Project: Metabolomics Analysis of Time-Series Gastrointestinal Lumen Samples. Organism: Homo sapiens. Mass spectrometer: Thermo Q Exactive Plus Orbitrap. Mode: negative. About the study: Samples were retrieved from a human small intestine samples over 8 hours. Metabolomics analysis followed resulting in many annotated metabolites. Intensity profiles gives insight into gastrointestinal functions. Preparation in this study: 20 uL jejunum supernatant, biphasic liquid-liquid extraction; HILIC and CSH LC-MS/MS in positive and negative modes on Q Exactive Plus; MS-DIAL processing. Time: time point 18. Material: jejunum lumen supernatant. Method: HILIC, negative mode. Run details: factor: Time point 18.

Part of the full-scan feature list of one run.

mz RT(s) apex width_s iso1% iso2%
160.9338 77 1.7e5 9 - -
301.0738 78 2.9e5 1 12 -
108.0186 78 1.2e5 2 - -
231.0319 78 3.9e5 2 8 -
136.8614 78 1.3e5 8 - -
191.0446 78 9.5e4 2 - -
153.8669 78 8.6e4 9 - -
129.0539 78 8.0e4 3 - -
224.8020 78 3.6e5 1 - -
343.2109 78 1.4e5 2 - -
184.8620 79 9.3e4 1 - -
230.0114 79 3.9e5 2 10 -
126.5100 79 1.0e5 1 - -
173.1166 79 1.0e5 3 - -
194.8908 79 9.1e4 2 - -
337.7383 80 4.8e5 2 - -
438.6473 80 3.5e5 2 - -
472.8432 80 3.5e5 2 - -
313.8371 80 2.5e5 3 9 -
227.8290 80 2.4e5 2 - -
253.8080 80 1.7e5 2 - -
440.6429 80 1.5e5 2 - -
448.6477 80 1.5e5 2 - -
341.9205 80 1.1e5 2 - -
238.9309 80 1.0e5 3 - -
224.8344 80 9.5e4 2 - -
471.6158 80 9.2e4 2 - -
312.8690 80 8.1e4 2 - -
252.0008 80 3.0e5 2 19 -
443.6416 80 1.2e5 3 - -
75.0071 80 1.1e5 48 - -
245.8028 80 1.0e5 3 - -
344.7114 80 9.1e4 2 - -
270.2062 81 2.9e5 2 15 -
243.1589 81 2.4e5 2 - -
94.0280 81 1.0e5 2 - -
145.9219 81 7.8e4 10 - -
214.1069 81 7.2e4 2 - -
254.9804 81 5.7e5 2 9 -
224.8020 81 3.5e5 3 - -
274.0378 81 1.4e5 2 - -
204.9797 81 8.6e4 2 - -
226.0165 82 2.4e5 2 - -
159.1009 82 1.3e5 4 - -
81.2953 82 8.2e4 3 - -
315.1799 82 2.9e5 2 17 -
171.0646 82 1.5e5 3 - -
256.1906 82 1.3e5 3 - -
307.1570 82 1.2e5 2 - -
132.8661 83 3.6e5 2 - -
299.9176 83 2.2e5 2 - -
225.0114 83 2.1e5 2 - -
229.1431 83 1.8e5 3 - -
116.0237 83 1.5e5 25 6 -
226.9770 83 1.4e5 2 - -
183.0108 83 8.0e4 4 - -
188.0007 83 3.0e5 3 - -
227.0910 83 1.1e5 2 - -
283.1091 83 1.1e5 2 - -
77.7914 83 9.3e4 4 - -
379.1543 83 7.5e4 3 - -
101.9320 83 2.5e5 13 - -
258.0065 83 1.4e5 3 - -
150.0543 83 1.4e5 2 - -
89.0228 84 3.1e5 2 - -
98.9374 84 1.1e5 12 - -
115.0383 84 1.1e5 3 - -
254.9196 84 4.5e5 2 - -
244.0032 84 1.8e5 3 24 -
372.1105 84 1.5e5 2 17 -
301.1642 84 1.1e5 2 - -
415.0322 84 8.0e4 3 12 -
160.0385 85 5.8e5 3 - -
134.8929 85 2.4e5 12 - -
59.9996 85 1.2e5 3 - -
68.0125 85 1.1e5 11 - -
261.9778 85 9.0e4 3 - -
227.9958 85 4.8e5 3 10 7
218.9954 85 1.4e5 2 - -
297.9544 85 1.2e5 3 - -
60.5433 85 1.1e5 3 - -
122.0342 85 9.6e4 2 - -
283.1359 85 9.3e4 3 10 -
275.9993 85 5.9e5 2 11 9
278.1515 85 5.7e5 2 12 33
310.1624 85 1.3e5 3 - -
300.1333 85 1.0e5 2 - -
219.0131 85 8.6e4 2 - -
126.9034 86 4.1e5 3 - -
368.0792 86 2.9e5 2 23 -
369.1724 86 2.7e5 2 19 -
203.0004 86 2.3e5 2 6 -
92.9263 86 1.5e5 2 - -
116.9191 86 1.0e5 7 - -
309.1518 86 7.6e4 4 12 -
61.9867 86 4.8e5 5 - -
217.0162 86 1.7e5 2 - -
373.1311 86 9.0e4 2 - -
293.0148 86 7.1e4 2 - -
144.9217 87 5.6e5 6 1 2
89.0227 87 4.1e5 4 4 -
113.0591 87 1.5e5 2 - -
287.1488 87 1.3e5 2 13 -
94.9234 87 1.3e5 4 - -
335.1883 87 8.1e4 2 - -
137.0227 87 2.2e5 3 - -
100.9592 88 3.9e5 2 - -
188.9848 88 2.8e5 2 - -
131.0696 88 2.4e5 4 7 -
116.9191 88 1.1e5 3 - -
323.0580 88 9.0e4 2 - -
264.1360 88 1.2e5 2 - -
223.0938 88 7.2e4 2 - -
307.1572 89 1.7e5 2 - -
259.0088 89 5.7e5 3 26 -
61.9867 89 4.6e5 2 - -
84.0074 89 2.5e5 9 - -
309.0425 89 1.6e5 1 - -
439.0685 89 7.8e4 3 - -
65.0129 89 3.0e5 27 - -
209.0782 89 2.1e5 2 - -
287.9701 89 1.5e5 1 - -
393.0633 89 1.2e5 2 - -
236.0061 89 8.1e4 1 - -
483.0131 89 2.6e5 2 19 -
121.0277 89 2.0e5 2 - -
519.0839 89 1.0e5 2 - -
155.8639 89 9.7e4 4 - -
223.0731 89 7.8e4 1 - -
165.0176 90 5.5e5 2 10 -
132.8661 90 4.1e5 2 - -
309.9683 90 3.0e5 2 - -
125.0954 90 2.4e5 2 - -
427.1776 90 1.6e5 2 - -
153.8669 90 1.5e5 11 - -
85.0027 90 1.4e5 30 - -
107.0357 90 1.1e5 2 - -
534.1200 90 7.3e4 2 - -
138.0543 90 2.8e5 1 - -
137.0227 90 2.6e5 2 - -
252.0085 90 2.3e5 1 - -
129.0175 90 2.2e5 2 - -
503.0299 90 2.0e5 2 - -
79.9557 90 1.8e5 2 - -
188.9846 90 1.7e5 2 - -
181.9900 90 1.7e5 2 - -
139.0053 90 1.7e5 2 - -
297.9989 90 1.1e5 2 - -
337.0374 90 1.1e5 1 - -
228.0084 91 5.0e5 2 - -
499.3079 91 3.6e5 2 24 -
112.9975 91 3.1e5 2 - -
115.0747 91 2.3e5 2 - -
159.0646 91 1.9e5 2 - -
258.0066 91 1.1e5 2 - -
60.5025 91 1.1e5 2 - -
257.8180 91 9.2e4 18 - -
469.3627 91 8.9e4 2 - -
115.0019 91 8.2e4 2 - -
551.3027 91 2.0e5 2 - -
513.2870 91 1.5e5 2 - -
329.1127 91 1.3e5 2 - -
255.9907 91 1.3e5 4 - -
191.0446 91 1.1e5 2 - -
213.1117 91 7.8e4 2 - -
515.3026 92 3.7e5 2 - -
207.0107 92 3.6e5 2 - -
211.0961 92 1.1e5 2 - -
251.0580 92 1.1e5 1 - -
162.8374 92 1.1e5 7 - -
145.0489 92 1.1e5 2 - -
185.0262 92 1.0e5 2 - -
247.1173 92 9.9e4 1 - -
132.8661 92 5.3e5 3 - -
193.0889 92 2.5e5 2 - -
413.3006 92 1.4e5 1 - -
197.8064 92 1.4e5 5 - -
160.8403 92 1.2e5 7 - -
195.8093 92 1.1e5 5 - -
271.1288 92 1.1e5 2 - -
211.0459 92 1.0e5 1 - -
255.8210 92 9.9e4 35 65 -
193.0603 92 7.2e4 1 - -
92.9263 93 1.6e5 2 - -
358.2222 93 1.0e5 1 - -
112.9839 93 5.0e5 2 - -
119.9453 93 1.8e5 1 - -
95.0234 93 1.9e5 2 5 -
146.9642 93 1.5e5 3 - -
248.9206 93 1.4e5 4 - -
140.9844 93 1.1e5 26 - -
98.0231 93 1.1e5 3 - -
581.2388 93 7.2e4 3 37 -
112.9839 94 5.2e5 2 - -
144.9217 94 3.2e5 1 - -
102.9551 94 8.1e4 1 - -
89.0227 94 3.6e5 5 - -
119.9453 94 1.8e5 4 - -
273.0428 94 9.2e4 4 - -
144.9217 94 4.1e5 1 - -
116.9268 94 3.8e5 3 - -
199.0268 94 1.9e5 2 - -
188.9978 94 1.1e5 2 - -
92.9264 95 2.4e5 2 - -
116.0237 95 1.2e5 13 - -
160.9338 95 2.5e5 40 - -
205.0339 95 1.4e5 3 9 -
102.9551 95 9.6e4 3 - -
116.9268 96 4.6e5 4 - -
94.9234 96 2.3e5 5 - -
82.9524 96 7.8e4 2 - -
213.8783 96 7.5e4 37 - -
89.0227 97 3.8e5 3 - -
92.9263 97 3.5e5 4 - -
144.9217 97 5.9e5 3 - -
112.9839 97 5.1e5 3 - -
117.0540 97 1.3e5 1 - -
157.0489 97 1.8e5 3 - -
140.9842 97 1.1e5 2 - -
134.8929 97 1.7e5 7 - -
112.9839 98 5.1e5 1 3 -
102.9551 98 9.6e4 8 - -
144.9217 98 5.6e5 1 2 -
98.9375 98 1.0e5 14 - -
94.9234 98 2.5e5 5 - -
117.0540 99 2.6e5 4 6 -
116.9191 99 1.2e5 9 - -
92.9263 99 3.2e5 1 - -
132.8661 100 3.7e5 2 - -
82.9525 100 3.3e5 3 - -
101.9321 100 2.2e5 3 - -
84.9495 100 1.1e5 7 - -
140.9843 100 1.0e5 6 - -
192.9797 100 9.4e4 3 - -
75.0071 100 8.1e4 24 - -
83.0234 100 1.4e5 2 - -
97.0642 100 8.6e4 3 - -
159.0646 100 7.8e4 3 - -
92.9263 101 2.9e5 4 - -
83.0234 101 1.9e5 1 - -
258.9906 101 1.1e5 7 12 -
89.0227 102 4.1e5 5 - -
251.0113 102 2.7e5 3 19 -
83.0234 102 1.8e5 1 - -
121.0277 102 9.7e4 2 - -
96.9584 102 9.7e4 1 - -
134.8931 102 1.3e5 2 - -
145.0489 102 1.0e5 3 - -
83.0234 103 2.1e5 4 5 -
129.0288 103 1.4e5 3 - -
89.0227 103 4.0e5 1 - -
150.0541 103 1.3e5 4 11 -
483.0130 103 1.1e5 3 22 -
506.0888 103 1.0e5 3 25 -
289.9672 103 9.2e4 4 - -
297.9990 103 8.0e4 4 - -
314.9891 103 7.2e4 4 13 -
287.9703 103 2.6e5 4 - -
89.0227 104 3.9e5 2 - -
112.9842 104 4.0e5 1 - -
132.8661 104 3.6e5 7 - -
116.9191 104 1.0e5 3 - -
124.9897 105 7.2e4 2 - -
186.1120 105 5.7e5 3 9 -
144.9217 105 4.8e5 3 - -
172.0963 105 4.1e5 6 10 -
115.0020 105 1.8e5 8 - -
203.9957 105 1.1e5 5 8 -
82.9525 106 3.4e5 3 - -
101.9322 106 2.0e5 2 - -
84.9495 106 1.3e5 2 - -
227.9959 106 1.6e5 6 9 -
142.9969 106 1.4e5 3 3 -
173.0075 106 1.3e5 3 7 -
208.9747 106 2.6e5 7 6 6
85.0278 106 1.7e5 8 - -
129.0176 107 6.5e5 8 - -
92.9263 107 2.5e5 3 - -
228.0084 107 8.0e4 4 21 -
134.8929 107 1.9e5 11 - -
221.9015 107 1.7e5 40 - -
377.0686 107 9.0e4 4 20 -
211.0823 107 1.3e5 15 - -
140.9843 107 1.1e5 6 - -
299.9702 107 7.2e4 3 - -
131.0696 108 1.0e5 3 - -
102.9551 108 8.8e4 5 - -
89.0227 108 4.1e5 5 - -
85.0027 108 9.8e4 12 - -
165.0177 109 4.7e5 8 - -
116.9191 109 1.1e5 5 - -
103.0384 110 3.5e5 3 6 -
121.0278 110 1.5e5 12 9 -
173.0188 111 6.1e5 3 6 2
132.8661 111 3.5e5 5 - -
131.0696 111 1.7e5 4 - -
140.9843 111 1.0e5 3 - -
260.0223 111 4.4e5 5 10 5
112.9839 111 4.6e5 9 - -
89.0227 111 4.0e5 2 - -
102.9551 111 8.3e4 2 - -
61.9867 112 6.5e5 7 - -
132.8661 112 3.5e5 3 - -
92.9263 112 3.0e5 6 - -
144.9217 113 5.3e5 6 - -
93.0441 113 4.5e5 5 6 -
112.9839 113 4.7e5 1 - -
94.9234 113 2.2e5 11 - -
96.9584 113 1.4e5 7 - -
102.9551 113 8.8e4 4 - -
144.9217 114 5.3e5 1 - -
116.9191 114 1.2e5 4 - -
119.9453 114 1.3e5 7 - -
140.9844 114 1.0e5 14 - -
89.0227 115 4.0e5 2 - -
116.9268 115 3.9e5 7 - -
85.0027 115 1.1e5 19 - -
132.8661 115 3.6e5 1 - -
131.0697 115 2.4e5 5 - -
171.0258 115 2.0e5 3 - -
185.9610 115 7.9e4 3 - -
160.9970 116 1.2e5 3 - -
131.0697 117 2.1e5 6 - -
92.9263 117 3.2e5 7 - -
144.9217 117 5.8e5 2 - -
112.9839 117 4.4e5 2 - -
89.0227 117 4.2e5 7 - -
119.9453 118 1.3e5 3 - -
193.0889 118 1.3e5 11 - -
134.8635 119 6.2e5 4 - -
171.8299 119 5.2e5 4 - -
136.8614 119 2.3e5 4 - -
94.9234 119 2.2e5 14 - -
180.0321 119 1.2e5 5 - -
98.9051 119 9.6e4 4 - -
112.9839 119 4.7e5 3 - -
173.8273 119 1.2e5 5 - -
116.0237 119 1.2e5 20 - -
183.0508 120 2.6e5 3 7 -
84.0074 120 2.2e5 7 - -
219.0497 120 1.4e5 8 10 -
158.0806 120 1.2e5 4 9 -
102.9551 120 9.5e4 2 - -
209.0208 120 7.5e4 8 - -
209.0666 121 4.4e5 3 8 -
116.9269 122 3.7e5 3 - -
245.0113 122 1.1e5 12 11 -
101.9321 122 2.3e5 25 - -
98.9375 122 9.5e4 13 - -
102.9551 122 8.5e4 1 - -
196.9090 122 7.7e4 10 - -
134.8929 122 1.4e5 2 - -
285.9547 122 9.4e4 5 10 36
144.9217 123 5.6e5 5 - -
112.9839 123 4.7e5 2 - -
117.0540 123 2.3e5 2 - -
116.9192 123 1.4e5 23 - -
271.1653 124 1.5e5 5 16 -
102.9551 124 8.8e4 3 - -
261.1364 124 7.8e4 4 14 34
242.0116 125 1.8e5 6 - -
239.9960 125 7.3e4 5 - -
112.9839 125 4.6e5 4 - -
89.0227 125 4.2e5 2 - -
173.0187 125 7.8e4 4 - -
171.0105 126 4.4e5 7 - -
94.9789 126 8.4e4 4 - -
134.8929 127 1.5e5 6 - -
92.9263 127 2.8e5 6 - -
144.9217 127 5.9e5 5 - -
117.0540 127 4.6e5 4 - -
110.9741 127 3.3e5 3 - -
140.9843 127 9.9e4 2 - -
89.0228 128 4.2e5 5 4 -
102.9551 128 8.1e4 3 - -
132.8661 128 3.0e5 5 - -
158.0806 128 1.9e5 5 9 -
165.0541 128 1.1e5 9 12 -
92.9264 129 2.8e5 2 - -
432.3101 129 1.5e5 7 29 5
102.9551 129 8.5e4 1 - -
117.0540 129 5.1e5 2 6 -
110.9741 129 3.2e5 1 - -
138.0180 129 8.2e4 31 10 -
119.9453 129 2.5e5 11 - -
140.9843 129 9.5e4 2 - -
132.8662 130 3.4e5 1 - -
92.9263 130 2.0e5 1 - -
144.9218 130 5.4e5 2 - -
119.9453 130 2.5e5 2 - -
121.9423 130 9.2e4 2 - -
132.8661 131 3.7e5 7 - -
89.0228 131 4.0e5 2 - -
134.8932 132 3.2e5 2 - -
65.0130 132 2.1e5 1 - -
85.0027 132 9.7e4 2 - -
194.8542 132 1.9e5 11 - -
231.9416 132 1.6e5 10 - -
515.3028 132 9.5e4 12 31 -
63.9910 133 1.2e5 2 - -
